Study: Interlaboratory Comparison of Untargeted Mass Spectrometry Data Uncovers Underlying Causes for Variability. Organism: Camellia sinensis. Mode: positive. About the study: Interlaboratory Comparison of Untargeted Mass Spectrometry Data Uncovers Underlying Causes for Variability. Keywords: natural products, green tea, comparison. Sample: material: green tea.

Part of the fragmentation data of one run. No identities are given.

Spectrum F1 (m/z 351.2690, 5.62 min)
|m/e|I(rel) (%)|
|-----|-----|
|81.0705|5|
|93.0701|7|
|105.0712|6|
|107.0856|7|
|119.0864|7|
|121.1017|11|
|133.1025|14|
|135.1161|14|
|145.1007|6|
|147.1173|31|
|149.1328|17|
|159.1166|11|
|161.1327|21|
|173.1323|6|
|175.1389|5|
|175.1533|7|
|185.1328|5|
|241.1970|29|
|242.2017|5|
|259.2055|100|
|260.2108|21|
|277.2172|7|

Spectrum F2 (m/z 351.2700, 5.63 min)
|m/e|I(rel) (%)|
|-----|-----|
|93.0708|6|
|95.0851|5|
|107.0854|5|
|119.0867|9|
|121.1008|9|
|131.0866|5|
|133.1014|10|
|135.1183|15|
|145.1009|7|
|147.1180|26|
|149.1329|14|
|159.1169|10|
|161.1333|26|
|171.1167|7|
|173.1324|6|
|175.1469|13|
|185.1344|7|
|231.2098|9|
|241.1946|31|
|242.1982|6|
|259.2064|100|
|260.2076|21|

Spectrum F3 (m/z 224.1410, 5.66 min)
|m/e|I(rel) (%)|
|-----|-----|
|58.0646|2|
|60.0802|2|
|77.0398|3|
|79.0546|9|
|83.0848|3|
|91.0522|5|
|93.0699|28|
|94.0732|2|
|97.9686|2|
|99.9701|2|
|100.1126|18|
|101.9506|23|
|119.0481|4|
|121.0655|32|
|122.0714|2|
|137.9655|4|
|139.9725|2|
|142.9792|3|
|143.1201|4|
|165.0551|100|
|166.0586|12|
|182.9640|3|

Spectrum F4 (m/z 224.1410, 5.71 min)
|m/e|I(rel) (%)|
|-----|-----|
|58.0646|3|
|60.0803|3|
|79.0543|7|
|81.0687|1|
|83.0849|2|
|91.0573|2|
|93.0703|31|
|94.0765|2|
|97.9708|2|
|100.1129|15|
|101.9509|21|
|119.0500|3|
|121.0648|26|
|122.0699|3|
|137.9648|3|
|141.9338|3|
|141.9613|2|
|142.9751|5|
|143.1174|4|
|165.0548|100|
|166.0578|9|
|207.0288|3|

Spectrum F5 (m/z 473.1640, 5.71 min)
|m/e|I(rel) (%)|
|-----|-----|
|123.1181|8|
|161.1359|7|
|165.0851|11|
|201.1615|9|
|218.1604|8|
|319.2271|13|
|341.0638|15|
|341.2466|13|
|385.0898|35|
|409.3530|9|
|410.3471|9|
|427.3531|47|
|428.3654|23|
|429.1153|100|
|430.1227|24|
|437.3427|20|
|438.3412|8|
|455.2985|13|
|455.3174|9|
|455.3506|64|
|456.3421|12|
|456.3585|8|

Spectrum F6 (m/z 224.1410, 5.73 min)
|m/e|I(rel) (%)|
|-----|-----|
|58.0652|5|
|77.0359|2|
|79.0533|7|
|83.0834|2|
|91.0528|4|
|93.0701|27|
|94.0725|3|
|99.9705|4|
|100.1125|13|
|101.9505|25|
|119.0489|6|
|121.0655|34|
|122.0683|3|
|137.9659|2|
|141.9347|3|
|141.9599|3|
|142.9747|3|
|143.1177|5|
|165.0558|100|
|165.0906|2|
|166.0596|14|
|182.9662|1|

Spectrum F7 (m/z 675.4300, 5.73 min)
|m/e|I(rel) (%)|
|-----|-----|
|83.0521|44|
|139.0417|51|
|184.0733|100|
|191.1845|42|
|245.1516|36|
|263.1657|50|
|278.9993|39|
|300.1748|41|
|345.1890|34|
|377.0355|41|
|401.3191|42|
|409.1606|53|
|453.3349|54|
|453.3542|36|
|471.3474|48|
|497.1508|43|
|513.3517|46|
|514.2211|93|
|581.2638|38|
|637.4080|72|
|638.4111|38|
|673.1756|35|

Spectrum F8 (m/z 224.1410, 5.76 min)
|m/e|I(rel) (%)|
|-----|-----|
|58.0617|2|
|58.0680|3|
|79.0543|6|
|80.0584|1|
|91.0566|3|
|93.0704|27|
|94.0723|4|
|99.9678|2|
|100.1123|10|
|101.9505|17|
|119.0522|4|
|121.0657|29|
|122.0683|5|
|138.9707|1|
|143.1174|5|
|165.0126|2|
|165.0556|100|
|165.0839|2|
|166.0591|9|
|170.0391|1|
|182.9696|2|
|207.0370|3|

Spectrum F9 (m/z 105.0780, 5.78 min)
|m/e|I(rel) (%)|
|-----|-----|
|65.0398|13|
|77.0383|64|
|78.0452|9|
|79.0545|82|
|103.0547|100|

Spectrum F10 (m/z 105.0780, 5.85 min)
|m/e|I(rel) (%)|
|-----|-----|
|77.0403|94|
|93.0261|47|
|103.0568|100|

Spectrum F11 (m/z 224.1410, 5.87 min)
|m/e|I(rel) (%)|
|-----|-----|
|58.0647|2|
|60.0781|2|
|60.0836|2|
|77.0384|3|
|79.0541|6|
|91.0553|3|
|93.0709|36|
|94.0753|2|
|97.9681|2|
|99.9679|2|
|100.1106|7|
|101.9513|18|
|119.0510|4|
|121.0657|28|
|122.0724|2|
|138.9730|2|
|141.9364|2|
|143.1172|3|
|165.0551|100|
|166.0592|9|
|167.0630|2|
|185.1036|1|

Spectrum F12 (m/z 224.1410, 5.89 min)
|m/e|I(rel) (%)|
|-----|-----|
|58.0652|4|
|60.0797|3|
|79.0554|10|
|91.0536|7|
|93.0696|30|
|94.0742|5|
|99.9696|2|
|100.1130|8|
|101.9503|19|
|101.9623|2|
|119.0507|5|
|121.0661|19|
|122.0670|2|
|137.9643|2|
|138.9718|3|
|141.9380|2|
|141.9575|2|
|142.9749|6|
|143.1212|4|
|165.0553|100|
|166.0567|11|
|182.9551|3|

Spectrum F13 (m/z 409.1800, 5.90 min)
|m/e|I(rel) (%)|
|-----|-----|
|107.0872|69|
|119.0899|92|
|134.0642|69|
|139.0391|96|
|161.1336|85|
|177.1341|80|
|199.1470|100|
|227.1676|67|
|351.2691|68|
|371.1559|65|
|393.1981|67|

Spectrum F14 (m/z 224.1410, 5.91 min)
|m/e|I(rel) (%)|
|-----|-----|
|58.0653|7|
|60.0793|2|
|79.0546|12|
|91.0596|2|
|93.0699|30|
|97.9670|3|
|99.9678|3|
|100.1128|10|
|101.9505|25|
|102.9263|2|
|119.0491|9|
|121.0661|30|
|122.0681|2|
|137.9693|2|
|138.9726|3|
|141.9360|3|
|141.9583|2|
|142.9798|4|
|143.1154|2|
|165.0554|100|
|166.0590|11|
|167.0596|2|

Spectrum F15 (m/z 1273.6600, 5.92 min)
|m/e|I(rel) (%)|
|-----|-----|
|163.0592|26|
|279.1078|16|
|321.0840|24|
|339.0928|47|
|401.3184|41|
|419.3307|100|
|420.3344|16|
|435.3245|30|
|437.3425|36|
|453.3393|28|
|497.3611|14|
|519.3800|43|
|520.3876|20|
|535.3809|23|
|537.3917|25|
|553.3758|17|
|553.3965|55|
|554.3859|22|
|571.4026|21|
|579.3993|22|
|597.4161|41|
|598.4146|18|

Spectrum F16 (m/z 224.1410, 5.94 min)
|m/e|I(rel) (%)|
|-----|-----|
|58.0648|5|
|60.0802|2|
|79.0557|6|
|84.8725|1|
|93.0704|25|
|94.0736|2|
|97.9660|2|
|99.9717|2|
|100.1121|10|
|101.9503|16|
|105.0316|1|
|119.0494|6|
|121.0660|27|
|122.0665|2|
|137.9643|3|
|141.9371|2|
|142.9788|2|
|143.1189|2|
|165.0551|100|
|165.0972|2|
|166.0583|12|
|182.9631|2|

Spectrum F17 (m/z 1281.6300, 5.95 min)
|m/e|I(rel) (%)|
|-----|-----|
|85.0275|21|
|163.0677|28|
|245.1604|34|
|343.1459|22|
|419.3165|31|
|435.3148|49|
|437.3249|21|
|438.3349|48|
|498.3716|32|
|509.3297|24|
|535.3740|41|
|536.3757|29|
|553.3904|37|
|554.3833|36|
|625.1611|100|
|626.1751|36|
|679.4276|54|
|729.4174|27|
|749.4570|23|
|840.2769|22|
|959.4301|30|
|1253.0186|27|

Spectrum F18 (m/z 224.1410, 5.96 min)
|m/e|I(rel) (%)|
|-----|-----|
|58.0654|7|
|77.0378|3|
|79.0541|6|
|91.0521|3|
|93.0696|39|
|94.0764|3|
|99.9720|2|
|100.1136|4|
|101.9507|24|
|119.0499|6|
|121.0657|35|
|121.0967|2|
|122.0672|4|
|137.9678|2|
|138.9703|2|
|141.9358|2|
|142.9796|2|
|143.1184|2|
|165.0554|100|
|166.0580|13|
|167.0565|2|
|182.9600|3|

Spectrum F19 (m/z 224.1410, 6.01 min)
|m/e|I(rel) (%)|
|-----|-----|
|58.0651|4|
|60.0793|3|
|79.0548|8|
|83.0521|2|
|91.0539|3|
|93.0698|28|
|94.0746|2|
|100.1114|7|
|101.9511|21|
|119.0487|5|
|120.0534|2|
|121.0657|32|
|122.0668|2|
|137.9626|4|
|138.9731|3|
|141.9368|2|
|142.9731|2|
|143.1215|3|
|165.0553|100|
|166.0564|12|
|166.0694|2|
|182.9629|2|

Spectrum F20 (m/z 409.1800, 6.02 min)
|m/e|I(rel) (%)|
|-----|-----|
|137.1273|33|
|142.9439|33|
|145.1006|47|
|191.1440|36|
|209.1271|30|
|218.1670|35|
|229.1909|35|
|240.0595|37|
|255.1971|28|
|257.0432|30|
|259.2117|35|
|265.1916|38|
|267.1563|29|
|268.2574|28|
|319.1092|33|
|323.1423|31|
|327.0712|33|
|358.2465|31|
|369.0326|100|
|391.2480|50|
|393.3417|38|
|395.1897|35|

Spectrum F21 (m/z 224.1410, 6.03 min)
|m/e|I(rel) (%)|
|-----|-----|
|58.0660|3|
|60.0788|3|
|77.0371|3|
|79.0545|5|
|83.0885|1|
|91.0554|4|
|93.0699|31|
|94.0726|2|
|99.9620|2|
|100.1118|3|
|101.9506|21|
|119.0535|4|
|121.0658|24|
|122.0685|3|
|137.9638|2|
|143.9571|2|
|147.0433|3|
|165.0555|100|
|166.0570|9|
|167.0614|2|
|182.9627|2|
|186.1852|2|

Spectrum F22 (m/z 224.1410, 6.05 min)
|m/e|I(rel) (%)|
|-----|-----|
|58.0652|4|
|60.9037|2|
|79.0546|6|
|83.0886|2|
|91.0561|3|
|93.0700|37|
|99.9666|3|
|99.9761|2|
|100.1133|10|
|101.9496|19|
|113.9679|2|
|119.0490|8|
|121.0650|25|
|122.0704|3|
|137.9653|3|
|138.9739|4|
|141.9330|2|
|142.9762|3|
|143.1206|2|
|165.0549|100|
|166.0597|10|
|179.1192|2|

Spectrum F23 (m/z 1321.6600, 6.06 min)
|m/e|I(rel) (%)|
|-----|-----|
|131.0505|27|
|163.0611|26|
|201.1257|14|
|279.1106|25|
|307.0813|15|
|309.0820|12|
|309.1202|19|
|339.0897|23|
|401.3166|18|
|419.3270|64|
|437.3383|14|
|479.3494|21|
|497.3594|12|
|537.3712|75|
|538.3794|21|
|555.3821|100|
|556.3845|22|
|567.3934|12|
|585.3915|14|
|627.4056|21|
|731.4095|21|
|732.4099|18|

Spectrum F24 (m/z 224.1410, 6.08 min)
|m/e|I(rel) (%)|
|-----|-----|
|58.0636|3|
|60.0817|4|
|77.0377|2|
|79.0551|10|
|91.0569|3|
|93.0702|41|
|94.0716|4|
|97.9712|2|
|100.1120|7|
|101.9502|14|
|103.0487|2|
|119.0516|3|
|120.0528|2|
|121.0654|27|
|122.0698|4|
|137.9639|4|
|141.9592|2|
|142.9290|2|
|142.9770|7|
|165.0554|100|
|166.0556|8|
|182.9637|3|

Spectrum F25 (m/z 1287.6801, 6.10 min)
|m/e|I(rel) (%)|
|-----|-----|
|163.0603|25|
|279.1074|27|
|309.1173|17|
|339.0940|33|
|417.3156|31|
|418.3139|13|
|423.3242|16|
|435.3261|61|
|436.3277|21|
|453.3356|55|
|454.3420|16|
|471.3476|26|
|535.3782|77|
|536.3810|31|
|553.3892|100|
|554.3915|41|
|555.3941|11|
|571.3969|35|
|572.4026|14|
|629.3699|13|
|729.4191|24|
|747.4293|17|

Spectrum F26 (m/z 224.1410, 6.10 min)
|m/e|I(rel) (%)|
|-----|-----|
|58.0651|5|
|77.0377|2|
|79.0546|7|
|91.0552|4|
|93.0703|34|
|94.0731|3|
|99.9689|4|
|100.1115|5|
|101.9493|17|
|119.0484|6|
|121.0646|31|
|122.0673|3|
|138.9699|2|
|142.9739|3|
|142.9868|2|
|143.1206|2|
|165.0548|100|
|166.0603|9|
|175.1451|2|
|179.1243|2|
|182.9650|3|
|199.1493|2|

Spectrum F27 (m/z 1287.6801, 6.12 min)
|m/e|I(rel) (%)|
|-----|-----|
|163.0615|26|
|229.1085|13|
|279.1074|27|
|309.0809|11|
|309.1182|18|
|339.0911|34|
|405.3138|23|
|417.3167|24|
|423.3280|16|
|435.3254|60|
|436.3290|21|
|453.3373|61|
|454.3519|12|
|471.3470|19|
|535.3792|73|
|536.3833|29|
|553.3878|100|
|554.3934|26|
|555.3954|12|
|571.3956|26|
|572.4021|14|
|729.4232|17|

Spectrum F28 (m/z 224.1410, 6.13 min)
|m/e|I(rel) (%)|
|-----|-----|
|58.0670|6|
|60.0805|2|
|77.0395|3|
|79.0538|9|
|91.0546|3|
|93.0704|38|
|94.0754|3|
|95.0844|3|
|97.9676|3|
|99.9702|3|
|100.1120|4|
|101.9503|26|
|119.0479|3|
|121.0660|36|
|122.0720|6|
|137.9646|3|
|138.9732|3|
|142.9755|5|
|157.1024|2|
|165.0553|100|
|166.0579|15|
|182.9611|2|

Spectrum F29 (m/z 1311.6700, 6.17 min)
|m/e|I(rel) (%)|
|-----|-----|
|163.0576|5|
|417.3123|6|
|435.3219|7|
|453.3350|6|
|553.3897|5|
|556.4096|5|
|573.4154|6|
|639.1740|100|
|640.1750|24|
|641.1738|9|
|695.4294|7|
|695.4619|18|
|696.4612|7|
|711.3281|6|
|1289.6714|4|

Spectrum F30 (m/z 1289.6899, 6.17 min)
|m/e|I(rel) (%)|
|-----|-----|
|163.0596|25|
|191.1809|13|
|279.1081|30|
|309.1190|16|
|339.0904|41|
|405.3191|18|
|417.3161|33|
|423.3247|17|
|435.3263|64|
|436.3307|16|
|453.3351|51|
|454.3401|14|
|471.3465|13|
|537.3936|70|
|538.3976|22|
|555.4030|100|
|556.4066|38|
|573.4141|31|
|574.4154|15|
|629.3716|15|
|701.4641|17|
|731.4336|24|

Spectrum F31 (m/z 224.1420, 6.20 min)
|m/e|I(rel) (%)|
|-----|-----|
|58.0653|3|
|77.0325|2|
|79.0547|9|
|91.0554|2|
|93.0711|37|
|94.0749|2|
|97.9451|1|
|99.9717|2|
|100.1108|2|
|101.9501|28|
|108.9960|1|
|119.0501|5|
|121.0662|26|
|122.0702|4|
|137.9646|2|
|138.9721|2|
|142.9781|3|
|157.9833|1|
|165.0555|100|
|166.0601|10|
|182.9653|2|
|183.9480|2|

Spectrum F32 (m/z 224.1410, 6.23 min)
|m/e|I(rel) (%)|
|-----|-----|
|58.0647|4|
|79.0548|5|
|80.0603|1|
|91.0559|5|
|93.0709|32|
|97.9677|1|
|99.9682|3|
|100.1152|5|
|101.9503|17|
|119.0506|5|
|121.0660|33|
|122.0700|4|
|124.9962|2|
|125.0232|1|
|137.9635|5|
|141.9322|2|
|141.9599|1|
|143.1183|2|
|143.9586|3|
|155.0620|1|
|165.0551|100|
|166.0594|9|

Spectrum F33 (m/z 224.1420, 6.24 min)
|m/e|I(rel) (%)|
|-----|-----|
|58.0651|6|
|60.0811|4|
|77.0387|2|
|79.0550|10|
|91.0538|5|
|93.0711|31|
|94.0757|3|
|98.9762|2|
|99.9708|2|
|100.1130|6|
|101.9512|22|
|119.0492|4|
|121.0659|38|
|122.0672|4|
|137.9649|5|
|138.9736|3|
|142.9762|6|
|143.1206|2|
|165.0283|2|
|165.0564|100|
|166.0585|12|
|182.9664|2|

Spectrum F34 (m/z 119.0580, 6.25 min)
|m/e|I(rel) (%)|
|-----|-----|
|58.0639|10|
|61.0048|6|
|65.0384|13|
|70.0130|9|
|77.0368|45|
|81.0702|4|
|82.0547|4|
|91.0266|4|
|91.0547|100|
|92.0524|5|
|92.0584|11|
|93.0654|4|
|109.0675|6|
|117.0644|4|

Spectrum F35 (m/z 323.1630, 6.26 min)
|m/e|I(rel) (%)|
|-----|-----|
|251.1253|100|
|252.1280|14|

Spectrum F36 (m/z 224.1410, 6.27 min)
|m/e|I(rel) (%)|
|-----|-----|
|60.0815|3|
|79.0541|9|
|80.0572|2|
|81.0739|2|
|91.0610|2|
|93.0707|27|
|94.0754|3|
|98.9623|2|
|99.9692|2|
|100.1127|4|
|101.9505|24|
|119.0445|2|
|119.0527|3|
|120.0529|2|
|121.0656|32|
|122.0679|2|
|141.9346|2|
|142.9781|4|
|143.1196|2|
|165.0558|100|
|166.0582|9|
|182.9648|2|

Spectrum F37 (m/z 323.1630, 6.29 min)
|m/e|I(rel) (%)|
|-----|-----|
|251.1244|100|
|251.1502|5|
|252.1285|15|
|263.2111|4|
|284.2957|6|

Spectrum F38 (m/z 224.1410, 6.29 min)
|m/e|I(rel) (%)|
|-----|-----|
|58.0647|4|
|60.0805|3|
|79.0550|10|
|91.0552|3|
|93.0701|37|
|94.0727|3|
|99.9711|2|
|100.1116|5|
|101.9509|21|
|102.9239|1|
|103.0527|3|
|119.0477|6|
|121.0654|34|
|122.0705|3|
|137.9605|2|
|142.9754|3|
|165.0556|100|
|165.0856|1|
|166.0588|12|
|167.0625|2|
|179.1222|1|
|182.9629|3|

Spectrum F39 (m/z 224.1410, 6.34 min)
|m/e|I(rel) (%)|
|-----|-----|
|58.0639|2|
|60.0838|3|
|77.0352|2|
|78.0406|1|
|79.0543|9|
|83.0848|1|
|91.0528|2|
|93.0708|33|
|94.0741|2|
|99.9700|3|
|100.1135|7|
|101.9498|28|
|103.0505|1|
|119.0499|6|
|121.0652|32|
|122.0664|3|
|143.1159|1|
|143.9603|2|
|165.0554|100|
|165.1340|2|
|166.0581|12|
|182.9618|2|

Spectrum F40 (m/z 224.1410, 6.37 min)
|m/e|I(rel) (%)|
|-----|-----|
|58.0658|6|
|60.0797|2|
|79.0546|8|
|80.0564|1|
|91.0536|2|
|93.0702|35|
|94.0697|2|
|99.9694|2|
|100.1127|3|
|101.9504|23|
|103.0540|1|
|119.0446|2|
|119.0561|4|
|120.0526|3|
|121.0661|29|
|122.0689|5|
|138.9610|1|
|142.9757|3|
|143.1187|2|
|165.0556|100|
|166.0577|10|
|181.1205|1|

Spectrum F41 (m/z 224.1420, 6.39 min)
|m/e|I(rel) (%)|
|-----|-----|
|58.0643|2|
|77.0392|1|
|79.0558|6|
|79.0614|2|
|85.1043|1|
|93.0713|37|
|94.0729|4|
|99.9723|3|
|100.1127|10|
|101.9503|25|
|103.0573|2|
|119.0481|4|
|121.0657|38|
|122.0691|3|
|137.9687|3|
|138.9700|2|
|142.9796|7|
|143.1195|2|
|165.0562|100|
|166.0588|14|
|171.1054|2|
|179.1291|3|

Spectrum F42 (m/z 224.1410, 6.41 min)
|m/e|I(rel) (%)|
|-----|-----|
|58.0676|2|
|79.0542|6|
|91.0555|3|
|93.0696|33|
|94.0755|2|
|95.0796|2|
|99.9719|2|
|100.1125|4|
|101.9500|25|
|103.0540|1|
|109.1011|1|
|113.9384|1|
|116.1047|2|
|119.0481|3|
|121.0654|26|
|122.0695|2|
|137.9640|4|
|142.9781|5|
|165.0551|100|
|166.0596|9|
|167.0611|3|
|182.9641|3|

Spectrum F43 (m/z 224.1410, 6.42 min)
|m/e|I(rel) (%)|
|-----|-----|
|58.0639|3|
|60.0788|2|
|77.0398|2|
|79.0552|8|
|91.0550|4|
|93.0698|35|
|94.0747|5|
|96.9387|2|
|100.1136|6|
|101.9506|23|
|119.0488|9|
|121.0653|31|
|122.0693|2|
|137.9672|3|
|138.9699|4|
|141.9357|2|
|142.9775|3|
|165.0554|100|
|165.1858|2|
|166.0583|12|
|167.0613|3|
|186.1835|2|

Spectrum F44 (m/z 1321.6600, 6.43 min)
|m/e|I(rel) (%)|
|-----|-----|
|161.0847|17|
|263.1614|19|
|339.0906|32|
|339.1085|20|
|345.1777|19|
|417.3162|84|
|435.3090|24|
|435.3323|41|
|436.3336|38|
|451.9373|19|
|453.3363|88|
|454.3355|49|
|471.3483|37|
|583.3848|61|
|584.3732|18|
|585.3824|18|
|601.3824|100|
|602.3932|36|
|619.3964|34|
|620.3853|15|
|1195.4385|16|
|1316.6416|16|

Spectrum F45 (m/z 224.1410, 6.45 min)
|m/e|I(rel) (%)|
|-----|-----|
|58.0660|3|
|79.0543|10|
|91.0551|6|
|93.0706|34|
|94.0758|2|
|97.9693|2|
|99.9698|3|
|100.1122|7|
|101.9496|31|
|109.1005|2|
|119.0444|3|
|119.0541|2|
|121.0650|39|
|122.0691|4|
|137.9644|3|
|141.9393|2|
|142.9785|3|
|165.0553|100|
|166.0532|6|
|166.0630|7|
|179.1250|2|
|182.9560|2|

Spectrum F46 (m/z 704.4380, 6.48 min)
|m/e|I(rel) (%)|
|-----|-----|
|121.1043|6|
|171.1042|5|
|184.0748|100|
|243.1687|5|
|269.1991|9|
|389.3362|7|
|413.2177|6|
|543.3663|6|
|545.6563|6|
|554.2239|19|
|559.2963|7|
|569.4182|8|
|629.3670|9|
|671.4124|10|
|673.1459|10|
|673.1749|6|
|686.4382|6|
|688.4091|33|
|689.3989|9|
|689.4324|16|
|690.1461|9|
|690.4269|7|

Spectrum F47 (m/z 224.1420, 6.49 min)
|m/e|I(rel) (%)|
|-----|-----|
|58.0645|6|
|60.0802|4|
|79.0545|10|
|91.0539|5|
|93.0709|27|
|94.0749|3|
|99.9679|2|
|100.1114|4|
|101.9504|22|
|103.0503|1|
|110.0733|2|
|119.0508|4|
|121.0653|34|
|122.0713|5|
|135.1169|1|
|137.9659|2|
|142.9781|2|
|143.1226|4|
|163.8674|2|
|165.0552|100|
|166.0585|10|
|181.0541|2|

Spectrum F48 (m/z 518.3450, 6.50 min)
|m/e|I(rel) (%)|
|-----|-----|
|104.1081|3|
|125.0979|4|
|135.1159|4|
|145.1044|3|
|147.1159|5|
|161.1318|4|
|171.1013|9|
|175.1496|3|
|184.0746|100|
|185.0786|7|
|227.1288|13|
|231.2148|3|
|241.1950|12|
|245.1387|28|
|246.1421|3|
|259.2048|27|
|260.2088|4|
|277.2163|3|
|333.2411|20|
|500.3228|4|
|503.3364|14|
|504.3323|4|

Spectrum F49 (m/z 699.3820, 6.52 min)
|m/e|I(rel) (%)|
|-----|-----|
|699.3566|100|
|699.4343|2|

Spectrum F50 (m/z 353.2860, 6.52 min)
|m/e|I(rel) (%)|
|-----|-----|
|81.0706|8|
|95.0863|10|
|107.0864|6|
|109.1018|10|
|121.1022|9|
|123.1181|9|
|131.0868|5|
|133.1033|5|
|135.1171|11|
|145.1018|6|
|149.1333|12|
|159.1188|7|
|161.1331|7|
|163.1495|10|
|173.1332|9|
|177.1646|4|
|187.1487|6|
|243.2113|19|
|244.2150|4|
|261.2218|100|
|262.2248|19|
|335.2595|7|

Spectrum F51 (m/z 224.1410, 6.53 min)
|m/e|I(rel) (%)|
|-----|-----|
|58.0655|5|
|60.0796|2|
|79.0534|9|
|91.0562|4|
|93.0696|35|
|94.0737|2|
|99.9681|2|
|100.1119|3|
|101.9503|13|
|119.0500|1|
|120.0538|1|
|121.0653|28|
|122.0711|2|
|143.9831|1|
|157.1013|1|
|165.0553|100|
|165.0928|2|
|166.0586|9|
|198.1353|1|

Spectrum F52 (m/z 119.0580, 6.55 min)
|m/e|I(rel) (%)|
|-----|-----|
|58.0653|2|
|59.0717|3|
|65.0404|3|
|77.0377|17|
|91.0550|100|
|92.0592|7|
|92.0669|2|
|93.0608|1|
|93.0735|2|
|109.0561|2|
|109.0657|5|

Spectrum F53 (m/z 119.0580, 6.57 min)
|m/e|I(rel) (%)|
|-----|-----|
|58.0637|11|
|59.0729|30|
|68.0365|8|
|77.0342|23|
|77.0410|32|
|78.0417|15|
|82.0142|10|
|91.0553|100|
|92.0472|10|
|92.0550|14|
|93.0688|19|

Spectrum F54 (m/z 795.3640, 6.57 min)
|m/e|I(rel) (%)|
|-----|-----|
|147.1136|2|
|191.1867|4|
|245.1536|6|
|255.1298|2|
|284.1502|3|
|308.1818|2|
|316.2032|3|
|333.2474|3|
|338.1566|4|
|367.2695|2|
|409.1635|100|
|410.1678|22|
|418.3009|2|
|418.3309|2|
|435.3232|3|
|453.3289|4|
|474.2872|4|
|558.1157|2|
|597.3836|4|
|637.4010|4|
|639.4251|3|
|704.6351|2|

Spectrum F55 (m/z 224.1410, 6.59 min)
|m/e|I(rel) (%)|
|-----|-----|
|58.0644|3|
|60.0817|3|
|79.0548|6|
|93.0704|35|
|97.1088|2|
|99.9689|2|
|100.1134|4|
|101.9510|18|
|119.0488|4|
|120.0547|2|
|121.0653|23|
|122.0683|2|
|123.0808|2|
|137.9633|2|
|141.9341|2|
|142.9772|3|
|143.1189|2|
|165.0557|100|
|166.0599|11|
|197.0903|4|
|197.1067|2|
|207.0303|2|

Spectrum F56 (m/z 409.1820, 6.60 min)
|m/e|I(rel) (%)|
|-----|-----|
|81.0721|98|
|133.1043|47|
|137.1360|54|
|143.0848|58|
|145.0814|45|
|149.0993|46|
|181.1161|57|
|186.1284|55|
|230.1253|82|
|235.1402|90|
|242.1549|100|
|254.2025|52|
|291.1986|68|
|300.1458|53|
|301.1322|46|
|305.2225|61|
|323.2385|43|
|327.2583|43|
|329.1518|60|
|339.1591|43|
|382.6960|53|
|392.2640|63|

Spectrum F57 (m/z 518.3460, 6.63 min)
|m/e|I(rel) (%)|
|-----|-----|
|86.0968|3|
|104.1077|62|
|105.1104|4|
|184.0742|100|
|185.0748|4|
|258.1103|4|
|262.1221|4|
|263.1255|42|
|263.2177|1|
|264.1281|9|
|266.2122|2|
|335.2565|2|
|336.2559|1|
|441.2403|1|
|500.3128|26|
|501.3135|7|
|502.3216|2|

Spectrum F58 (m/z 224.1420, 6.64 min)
|m/e|I(rel) (%)|
|-----|-----|
|58.0659|2|
|60.0813|5|
|79.0549|7|
|81.0683|3|
|91.0555|4|
|93.0705|35|
|94.0774|7|
|99.9750|3|
|100.1131|5|
|101.9503|22|
|105.0343|11|
|119.0452|3|
|121.0651|24|
|138.9671|3|
|142.9783|6|
|143.1214|2|
|165.0565|100|
|165.0750|13|
|166.0574|8|
|166.0725|7|
|197.0966|86|
|198.1002|13|

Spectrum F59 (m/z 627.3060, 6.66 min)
|m/e|I(rel) (%)|
|-----|-----|
|626.2665|1|
|627.2801|100|
|627.3619|1|
|627.4053|1|
|627.4568|1|

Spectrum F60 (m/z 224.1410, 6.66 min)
|m/e|I(rel) (%)|
|-----|-----|
|58.0667|3|
|60.0809|4|
|77.0375|2|
|79.0542|7|
|91.0555|3|
|93.0712|32|
|94.0748|3|
|99.9692|2|
|100.1132|3|
|101.9507|24|
|105.0354|1|
|119.0494|3|
|121.0651|19|
|122.0700|4|
|141.9334|2|
|141.9589|1|
|142.9750|2|
|143.1164|1|
|165.0556|100|
|166.0583|8|
|182.9642|2|
|197.0946|11|

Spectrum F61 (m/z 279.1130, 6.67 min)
|m/e|I(rel) (%)|
|-----|-----|
|109.1031|21|
|117.0645|16|
|121.0978|34|
|123.1114|19|
|125.0976|26|
|127.1147|17|
|149.1299|21|
|156.8923|71|
|159.1144|27|
|161.1329|21|
|174.9132|20|
|183.1153|22|
|195.9281|22|
|200.2024|21|
|201.0507|100|
|203.1046|18|
|205.1987|30|
|216.1116|17|
|221.1943|19|
|222.2009|18|
|244.2087|32|
|261.2107|33|

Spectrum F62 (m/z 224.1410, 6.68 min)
|m/e|I(rel) (%)|
|-----|-----|
|58.0653|5|
|60.0818|3|
|79.0548|7|
|91.0548|2|
|93.0704|28|
|94.0726|4|
|99.9708|2|
|100.1115|3|
|101.9502|20|
|107.1008|2|
|119.0498|6|
|121.0648|29|
|122.0650|1|
|122.0732|1|
|138.9697|3|
|141.9359|2|
|142.9794|2|
|149.0252|1|
|165.0549|100|
|166.0584|10|
|168.1492|2|
|182.9631|2|

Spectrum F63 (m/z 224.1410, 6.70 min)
|m/e|I(rel) (%)|
|-----|-----|
|58.0657|3|
|60.0793|2|
|77.0370|2|
|79.0543|8|
|79.0656|2|
|91.0536|2|
|93.0700|30|
|94.0768|2|
|99.9687|3|
|100.1115|3|
|101.9494|24|
|119.0508|3|
|120.0562|2|
|121.0656|26|
|122.0665|2|
|136.8287|2|
|137.1266|2|
|138.9670|1|
|142.9779|4|
|165.0552|100|
|166.0593|7|
|197.0947|2|
